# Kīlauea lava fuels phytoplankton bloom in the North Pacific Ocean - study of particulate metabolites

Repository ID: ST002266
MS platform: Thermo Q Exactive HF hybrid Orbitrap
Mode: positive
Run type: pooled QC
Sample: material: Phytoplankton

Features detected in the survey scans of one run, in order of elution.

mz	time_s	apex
275.201	591	3.7e4
158.981	592	2.5e5
143.562	592	4.8e4
123.117	592	3.8e4
92.037	593	3.2e5
280.191	593	2.2e5
90.009	593	4.2e4
147.008	593	3.9e4
234.162	593	3.2e4
289.179	593	3.2e4
209.154	593	4.4e4
267.172	593	4.0e4
336.869	593	3.8e4
100.076	594	4.9e5
179.143	594	3.3e4
173.079	594	3.2e4
101.981	594	1.3e5
102.089	594	8.9e4
122.620	594	5.3e4
303.884	594	4.0e4
154.005	594	7.3e4
214.255	594	5.4e4
110.081	594	5.3e4
139.105	594	4.2e4
200.201	595	7.5e4
147.074	595	3.1e4
152.036	596	8.5e4
213.923	596	4.4e4
112.520	596	3.5e4
257.211	596	3.1e4
169.998	596	3.3e4
95.050	597	1.6e5
101.980	597	1.3e5
95.044	597	3.3e5
145.073	597	7.3e4
349.214	597	4.2e4
166.899	597	4.0e4
185.965	598	4.8e4
90.009	598	4.6e4
95.044	599	3.1e5
295.190	599	1.0e5
277.180	599	9.0e4
366.241	600	3.0e4
237.148	601	4.0e4
339.854	601	3.4e4
90.009	601	5.2e4
111.024	601	4.0e4
112.051	601	3.2e4
315.195	602	9.4e4
331.204	602	4.6e4
302.305	603	2.6e5
274.035	603	4.7e4
107.050	603	3.9e4
166.900	603	3.6e4
254.986	603	3.1e4
295.227	603	5.4e4
113.518	604	4.1e4
394.828	604	3.6e4
95.050	605	1.4e5
102.092	605	9.5e4
279.159	605	3.9e5
190.050	605	1.4e5
167.034	605	8.8e4
90.009	605	5.0e4
99.014	606	3.9e4
310.863	606	3.3e4
155.107	607	2.3e5
291.193	607	5.7e4
101.769	607	3.4e4
269.211	608	6.7e5
251.201	608	1.5e5
223.206	608	1.5e5
292.959	608	6.3e4
349.214	608	4.3e4
143.562	608	3.8e4
215.623	608	3.6e4
331.204	608	5.1e4
255.232	609	4.0e4
282.857	609	3.2e4
304.690	609	4.5e4
173.079	609	3.2e4
122.016	609	3.1e4
186.981	610	3.2e4
142.014	610	3.1e4
239.164	610	4.5e4
102.088	611	1.1e5
145.073	611	6.2e4
139.103	611	5.0e4
167.126	611	3.1e4
258.279	612	1.8e5
342.192	612	4.0e4
132.035	612	7.4e4
244.957	612	5.2e4
226.991	612	4.2e4
90.009	612	4.1e4
101.980	613	1.7e5
325.238	613	1.4e5
122.476	613	9.7e4
144.890	613	9.0e4
109.960	613	7.0e4
138.931	613	6.7e4
307.227	613	6.4e4
213.925	613	5.5e4
331.203	613	5.0e4
183.034	613	3.5e4
98.014	614	3.3e4
143.049	614	3.3e4
98.512	615	6.0e5
221.117	615	3.0e5
147.044	615	1.9e5
165.055	615	9.6e4
259.169	615	8.2e4
219.607	615	4.7e4
203.107	616	6.2e4
99.014	616	5.0e4
258.243	616	3.4e4
119.049	616	3.2e4
143.562	616	4.4e4
336.869	616	4.0e4
246.955	616	3.5e4
125.045	617	6.4e4
181.041	617	3.8e4
183.139	617	3.1e4
90.526	618	4.3e5
399.251	618	9.3e4
254.986	618	3.5e4
95.044	618	3.0e5
102.092	618	1.1e5
131.930	618	4.3e4
230.915	618	3.3e4
92.037	619	2.9e5
327.251	619	5.0e4
102.088	620	1.3e5
322.295	620	6.8e4
340.816	620	6.5e4
305.269	620	6.1e4
261.242	620	5.6e4
307.227	620	3.6e4
90.009	620	3.1e4
334.872	621	4.1e4
166.899	621	3.4e4
163.075	621	9.1e4
104.532	621	7.5e4
101.769	621	4.1e4
102.301	621	3.9e4
343.154	621	3.5e4
119.086	621	3.5e4
343.772	621	3.2e4
90.526	622	4.6e5
101.980	622	1.4e5
122.620	622	4.1e4
312.253	622	4.3e4
142.939	622	3.7e4
145.075	622	3.4e4
718.022	622	3.3e4
301.216	623	4.3e4
293.175	623	1.3e5
171.100	624	3.4e4
271.227	625	1.7e5
133.530	625	3.7e4
90.009	625	3.7e4
328.837	625	6.8e4
95.044	626	3.4e5
276.933	626	3.4e4
190.058	627	3.6e4
112.051	627	3.2e4
92.037	627	3.1e5
99.014	627	4.7e4
219.174	627	4.4e4
224.971	628	5.3e4
249.185	628	2.6e5
122.476	629	8.4e4
172.038	629	3.1e4
242.284	630	2.3e5
309.908	630	1.2e5
132.035	630	6.3e4
235.169	630	6.0e5
321.242	630	2.1e5
99.014	630	4.2e4
115.059	630	3.1e4
93.045	630	3.0e4
90.009	631	4.8e4
101.769	631	4.0e4
102.301	631	3.9e4
221.994	632	3.4e4
186.027	632	3.2e4
92.523	632	3.2e4
132.035	633	6.8e4
715.064	633	4.3e4
90.009	634	3.4e4
327.078	634	4.2e5
110.080	634	4.8e4
326.197	635	1.0e5
101.981	636	6.2e4
220.079	637	3.2e4
321.243	638	1.6e5
254.986	638	4.7e4
299.306	638	4.3e4
226.991	638	3.3e4
269.248	638	3.3e4
